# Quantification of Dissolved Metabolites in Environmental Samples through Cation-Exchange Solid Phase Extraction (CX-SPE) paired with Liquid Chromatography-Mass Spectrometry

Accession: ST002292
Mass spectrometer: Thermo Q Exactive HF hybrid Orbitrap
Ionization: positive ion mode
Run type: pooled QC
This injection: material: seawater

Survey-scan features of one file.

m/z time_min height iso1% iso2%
123.044 0.04 1.3e5 - -
97.102 0.04 1.2e5 - -
121.065 0.04 1.2e5 - -
93.070 0.04 9.9e4 - -
111.044 0.04 9.3e4 - -
135.080 0.04 8.6e4 - -
111.081 0.04 8.6e4 - -
113.024 0.04 7.6e4 - -
115.039 0.04 7.5e4 - -
103.076 0.04 7.1e4 - -
127.112 0.04 6.4e4 - -
139.112 0.04 6.1e4 - -
115.112 0.04 5.7e4 - -
129.128 0.04 5.5e4 - -
114.074 0.04 5.2e4 - -
121.029 0.04 4.7e4 - -
141.091 0.04 4.4e4 - -
157.159 0.04 3.5e4 - -
127.039 0.04 3.5e4 - -
129.055 0.04 3.2e4 - -
149.133 0.04 2.9e4 - -
155.143 0.04 2.9e4 - -
118.069 0.06 1.0e5 - -
113.097 0.06 7.2e4 - -
143.107 0.06 7.1e4 - -
143.143 0.06 5.8e4 - -
125.060 0.06 5.3e4 - -
149.096 0.06 2.9e4 - -
255.269 0.06 2.9e4 - -
160.031 0.06 2.9e4 - -
150.019 0.06 1.8e4 - -
129.091 0.07 8.1e4 - -
137.095 0.07 7.3e4 - -
147.080 0.07 7.1e4 - -
125.096 0.07 6.0e4 - -
116.053 0.07 4.8e4 - -
115.051 0.09 9.1e4 - -
239.237 0.09 8.6e4 - -
71.025 0.09 6.9e4 - -
139.075 0.09 5.7e4 - -
70.041 0.11 1.2e5 - -
98.061 0.13 1.3e5 - -
145.097 0.13 1.2e5 - -
71.061 0.13 9.5e4 - -
128.071 0.13 9.2e4 - -
154.098 0.13 7.2e4 - -
108.045 0.13 7.2e4 - -
117.103 0.13 7.1e4 - -
148.097 0.13 6.6e4 - -
150.103 0.13 6.6e4 - -
122.060 0.13 5.9e4 - -
127.051 0.13 4.6e4 - -
128.107 0.13 4.2e4 - -
180.113 0.13 2.9e4 - -
520.356 0.14 1.2e5 - -
339.265 0.14 1.1e5 - -
367.992 0.14 6.3e4 - -
280.122 0.14 5.2e4 - -
449.266 0.14 5.2e4 - -
144.113 0.14 3.5e4 - -
381.239 0.16 1.3e5 - -
336.148 0.16 1.3e5 - -
380.174 0.16 1.1e5 - -
396.395 0.16 1.1e5 - -
431.385 0.16 9.8e4 - -
294.010 0.16 6.0e4 - -
334.003 0.16 5.7e4 - -
162.907 0.16 4.7e4 - -
398.218 0.16 3.6e4 - -
284.197 0.17 1.1e5 - -
394.190 0.17 6.1e4 - -
302.223 0.17 6.0e4 - -
396.169 0.17 4.4e4 - -
364.212 0.17 4.2e4 - -
227.139 0.17 3.8e4 - -
506.206 0.17 3.4e4 - -
273.254 0.17 2.7e4 - -
533.351 0.19 7.1e4 - -
316.176 0.19 5.6e4 - -
358.234 0.19 5.1e4 - -
373.996 0.19 3.3e4 - -
371.229 0.19 3.0e4 - -
75.996 0.19 2.9e4 - -
337.185 0.19 2.7e4 - -
382.223 0.19 2.3e4 - -
123.081 0.19 2.2e4 - -
139.050 0.21 4.4e4 - -
88.051 0.21 3.8e4 - -
178.058 0.21 3.6e4 - -
193.095 0.21 3.6e4 - -
134.097 0.21 3.2e4 - -
302.139 0.21 2.8e4 - -
433.255 0.21 2.7e4 - -
432.388 0.21 2.6e4 - -
410.184 0.21 2.3e4 - -
136.971 0.22 6.6e4 - -
282.030 0.22 5.4e4 - -
300.195 0.22 5.4e4 - -
336.326 0.22 4.2e4 - -
355.103 0.22 3.9e4 - -
190.108 0.22 3.5e4 - -
109.102 0.22 2.4e4 - -
220.134 0.22 2.4e4 - -
371.327 0.22 2.1e4 - -
126.078 0.24 3.4e4 - -
390.239 0.24 3.0e4 - -
198.186 0.24 2.6e4 - -
120.056 0.24 2.5e4 - -
319.055 0.24 2.0e4 - -
286.177 0.24 1.9e4 - -
91.051 0.25 5.0e4 - -
90.011 0.25 3.3e4 - -
144.081 0.25 2.7e4 - -
399.347 0.25 2.1e4 - -
71.050 0.27 2.0e4 - -
392.192 0.29 2.5e4 - -
106.066 0.29 2.4e4 - -
198.113 0.31 1.7e4 - -
104.037 0.32 8.9e4 - -
329.280 0.32 4.2e4 - -
181.097 0.32 2.9e4 - -
93.035 0.32 2.6e4 - -
161.096 0.32 2.6e4 - -
198.149 0.32 1.9e4 - -
252.138 0.34 4.3e4 - -
294.952 0.34 4.2e4 - -
124.040 0.34 3.3e4 - -
120.081 0.34 2.7e4 - -
179.064 0.34 2.7e4 - -
216.095 0.34 2.2e4 - -
211.933 0.34 2.0e4 - -
328.203 0.34 1.8e4 - -
391.190 0.35 2.3e4 - -
319.055 0.35 1.9e4 - -
108.056 0.35 1.8e4 - -
78.956 0.37 3.0e4 - -
175.098 0.37 2.2e4 - -
138.055 0.37 2.1e4 - -
60.067 0.39 5.3e4 - -
148.112 0.39 3.4e4 - -
121.076 0.39 2.2e4 - -
217.107 0.39 2.2e4 - -
297.192 0.39 1.9e4 - -
150.128 0.40 1.9e4 - -
234.186 0.40 1.9e4 - -
133.134 0.40 1.6e4 - -
108.081 0.42 6.4e4 - -
475.298 0.42 2.7e4 - -
126.128 0.42 2.4e4 - -
239.149 0.42 2.4e4 - -
385.198 0.42 1.9e4 - -
144.928 0.43 4.6e4 - -
398.126 0.43 3.2e4 - -
155.082 0.43 1.7e4 - -
135.102 0.45 2.5e4 - -
220.134 0.45 2.4e4 - -
164.119 0.45 2.1e4 - -
95.050 0.45 2.1e4 - -
151.012 0.45 2.1e4 - -
167.082 0.45 1.8e4 - -
130.065 0.47 2.9e4 - -
540.536 0.47 2.0e4 - -
166.087 0.47 2.0e4 - -
152.107 0.47 2.0e4 - -
158.097 0.48 3.4e4 - -
217.108 0.48 2.6e4 - -
505.121 0.48 2.0e4 - -
288.145 0.48 2.0e4 - -
306.170 0.48 1.8e4 - -
314.180 0.50 2.1e4 - -
388.211 0.50 1.6e4 - -
149.118 0.51 3.3e4 - -
273.254 0.51 2.2e4 - -
220.170 0.51 2.2e4 - -
286.202 0.51 1.9e4 - -
233.916 0.51 1.6e4 - -
166.975 0.53 9.2e4 - -
314.018 0.53 2.6e4 - -
67.030 0.53 2.2e4 - -
153.066 0.53 2.1e4 - -
294.033 0.55 3.8e4 - -
411.261 0.55 2.6e4 - -
366.211 0.55 2.4e4 - -
82.946 0.55 2.3e4 - -
372.962 0.55 2.2e4 - -
177.114 0.55 2.0e4 - -
410.184 0.55 1.8e4 - -
140.127 0.56 2.6e4 - -
96.058 0.56 2.5e4 - -
111.081 0.56 2.4e4 - -
244.264 0.56 2.1e4 - -
198.149 0.56 1.8e4 - -
105.045 0.58 1.2e5 - -
80.949 0.58 4.8e4 - -
247.166 0.58 2.5e4 - -
432.388 0.58 2.1e4 - -
163.087 0.58 1.8e4 - -
180.109 0.59 2.0e4 - -
100.040 0.59 1.7e4 - -
141.114 0.61 2.1e4 - -
329.171 0.61 2.0e4 - -
252.123 0.61 1.8e4 - -
663.454 0.61 1.8e4 - -
397.974 0.62 5.3e4 - -
399.972 0.62 2.6e4 - -
533.444 0.62 2.4e4 - -
209.129 0.62 1.7e4 - -
226.108 0.64 2.4e4 - -
108.056 0.64 2.4e4 - -
313.144 0.64 2.0e4 - -
504.125 0.64 1.9e4 - -
61.062 0.64 1.8e4 - -
126.086 0.66 3.1e4 - -
215.103 0.66 2.8e4 - -
245.113 0.66 2.5e4 - -
164.119 0.66 2.4e4 - -
533.351 0.67 2.3e4 - -
308.197 0.67 2.1e4 - -
392.192 0.67 2.1e4 - -
399.347 0.67 2.0e4 - -
406.057 0.67 1.9e4 - -
353.255 0.67 1.6e4 - -
198.149 0.69 2.4e4 - -
382.201 0.69 2.2e4 - -
423.157 0.69 2.0e4 - -
398.218 0.69 1.8e4 - -
343.296 0.70 5.7e4 - -
312.276 0.70 4.9e4 - -
323.057 0.70 3.2e4 - -
319.055 0.70 2.3e4 - -
182.129 0.70 2.1e4 - -
227.658 0.70 2.1e4 - -
277.155 0.70 1.9e4 - -
407.051 0.72 3.0e4 - -
258.169 0.72 2.4e4 - -
194.129 0.72 2.3e4 - -
288.144 0.72 2.1e4 - -
207.124 0.72 1.9e4 - -
100.040 0.72 1.9e4 - -
251.991 0.73 3.1e4 - -
211.932 0.73 3.0e4 - -
107.071 0.73 2.5e4 - -
226.211 0.73 2.0e4 - -
283.166 0.73 1.8e4 - -
281.150 0.73 1.8e4 - -
156.991 0.73 1.7e4 - -
179.118 0.75 3.3e4 - -
252.049 0.75 2.9e4 - -
403.235 0.75 2.6e4 - -
315.301 0.75 2.6e4 - -
208.170 0.75 2.5e4 - -
113.084 0.75 1.6e4 - -
171.186 0.77 2.2e4 - -
138.055 0.77 1.8e4 - -
353.936 0.78 7.8e4 - -
133.064 0.78 5.2e4 - -
302.306 0.78 3.6e4 - -
275.278 0.78 3.5e4 - -
337.185 0.78 2.3e4 - -
318.301 0.78 2.3e4 - -
220.170 0.78 2.2e4 - -
314.180 0.78 1.9e4 - -
292.036 0.80 1.0e5 - -
355.935 0.80 3.9e4 - -
412.390 0.80 3.5e4 - -
458.025 0.80 3.2e4 - -
475.298 0.80 2.7e4 - -
113.060 0.80 2.6e4 - -
210.185 0.80 2.2e4 - -
394.234 0.81 8.9e4 - -
370.963 0.81 5.1e4 - -
416.021 0.81 2.5e4 - -
164.107 0.81 2.4e4 - -
246.243 0.83 4.4e4 - -
512.504 0.83 3.0e4 - -
280.170 0.83 2.8e4 - -
191.129 0.83 2.3e4 - -
154.087 0.83 2.0e4 - -
161.096 0.83 1.8e4 - -
385.198 0.83 1.8e4 - -
158.081 0.83 1.8e4 - -
299.161 0.84 2.5e4 - -
136.112 0.84 2.3e4 - -
493.327 0.84 2.0e4 - -
233.916 0.84 1.9e4 - -
354.337 0.84 1.8e4 - -
163.123 0.84 1.7e4 - -
294.134 0.86 1.9e4 - -
258.243 0.86 1.7e4 - -
111.067 0.88 8.0e4 - -
467.148 0.88 4.9e4 - -
148.087 0.88 4.3e4 - -
216.096 0.88 2.7e4 - -
410.184 0.88 2.5e4 - -
357.968 0.88 2.2e4 - -
115.051 0.88 2.1e4 - -
159.149 0.88 2.1e4 - -
168.102 0.88 2.0e4 - -
132.056 0.88 1.9e4 - -
120.056 0.88 1.8e4 - -
540.536 0.89 3.1e4 - -
199.049 0.89 3.1e4 - -
112.062 0.89 2.5e4 - -
217.107 0.89 2.0e4 - -
61.062 0.89 1.8e4 - -
255.207 0.89 1.7e4 - -
252.025 0.91 2.9e4 - -
123.081 0.91 2.7e4 - -
297.192 0.91 2.3e4 - -
329.171 0.91 2.3e4 - -
67.030 0.91 1.8e4 - -
371.327 0.91 1.6e4 - -
229.118 0.92 4.7e4 - -
131.163 0.92 3.5e4 - -
179.064 0.92 3.0e4 - -
173.071 0.92 2.1e4 - -
429.016 0.94 1.2e5 - -
446.169 0.94 8.5e4 - -
170.118 0.94 2.5e4 - -
198.149 0.94 2.4e4 - -
286.185 0.94 1.8e4 - -
317.171 0.94 1.7e4 - -
94.053 0.95 1.9e4 - -
171.186 0.95 1.8e4 - -
283.166 0.95 1.7e4 - -
302.244 0.97 4.6e4 - -
141.102 0.97 2.2e4 - -
134.072 0.99 2.4e4 - -
328.202 0.99 2.1e4 - -
261.160 0.99 2.0e4 - -
344.228 0.99 1.9e4 - -
277.155 1.00 2.2e4 - -
140.126 1.02 2.0e4 - -
126.111 1.02 1.9e4 - -
227.183 1.02 1.7e4 - -
445.667 1.03 2.5e4 - -
366.211 1.03 2.5e4 - -
185.129 1.03 2.1e4 - -
352.260 1.03 2.0e4 - -
288.144 1.03 1.8e4 - -
130.065 1.05 2.5e4 - -
315.301 1.05 2.4e4 - -
258.243 1.05 2.1e4 - -
371.327 1.05 2.0e4 - -
340.123 1.05 2.0e4 - -
126.970 1.05 1.9e4 - -
397.399 1.05 1.7e4 - -
121.076 1.06 2.2e4 - -
153.077 1.06 2.2e4 - -
161.096 1.06 1.9e4 - -
413.988 1.08 8.1e4 - -
256.059 1.08 7.8e4 - -
164.007 1.08 6.1e4 - -
447.161 1.08 4.3e4 - -
313.997 1.08 3.6e4 - -
249.124 1.08 3.6e4 - -
337.185 1.08 2.7e4 - -
391.190 1.08 2.6e4 - -
121.029 1.08 2.5e4 - -
220.170 1.08 2.0e4 - -
145.097 1.08 1.9e4 - -
286.176 1.08 1.9e4 - -
227.639 1.08 1.7e4 - -
194.997 1.08 1.7e4 - -
152.082 1.10 4.3e4 - -
141.114 1.10 2.6e4 - -
319.055 1.10 2.2e4 - -
398.994 1.10 2.1e4 - -
273.254 1.10 2.0e4 - -
209.129 1.10 1.7e4 - -
240.233 1.10 1.7e4 - -
370.186 1.11 2.4e4 - -
281.150 1.11 2.1e4 - -
162.009 1.13 1.2e5 - -
151.087 1.13 4.5e4 - -
107.050 1.13 2.8e4 - -
406.057 1.13 2.3e4 - -
247.166 1.13 2.2e4 - -
505.121 1.14 3.1e4 - -
399.347 1.14 1.9e4 - -
258.169 1.14 1.8e4 - -
244.119 1.14 1.7e4 - -
235.108 1.14 1.6e4 - -
236.082 1.16 3.0e4 - -
540.536 1.16 2.5e4 - -
314.180 1.16 2.0e4 - -
140.071 1.16 1.7e4 - -
493.327 1.16 1.6e4 - -
292.015 1.17 3.3e4 - -
286.249 1.17 3.1e4 - -
526.200 1.17 2.4e4 - -
420.121 1.19 5.9e4 - -
179.036 1.19 3.6e4 - -
298.177 1.19 3.2e4 - -
145.986 1.19 2.5e4 - -
474.145 1.19 2.5e4 - -
120.066 1.19 2.0e4 - -
709.515 1.19 1.6e4 - -
456.028 1.21 5.7e4 - -
223.977 1.21 4.0e4 - -
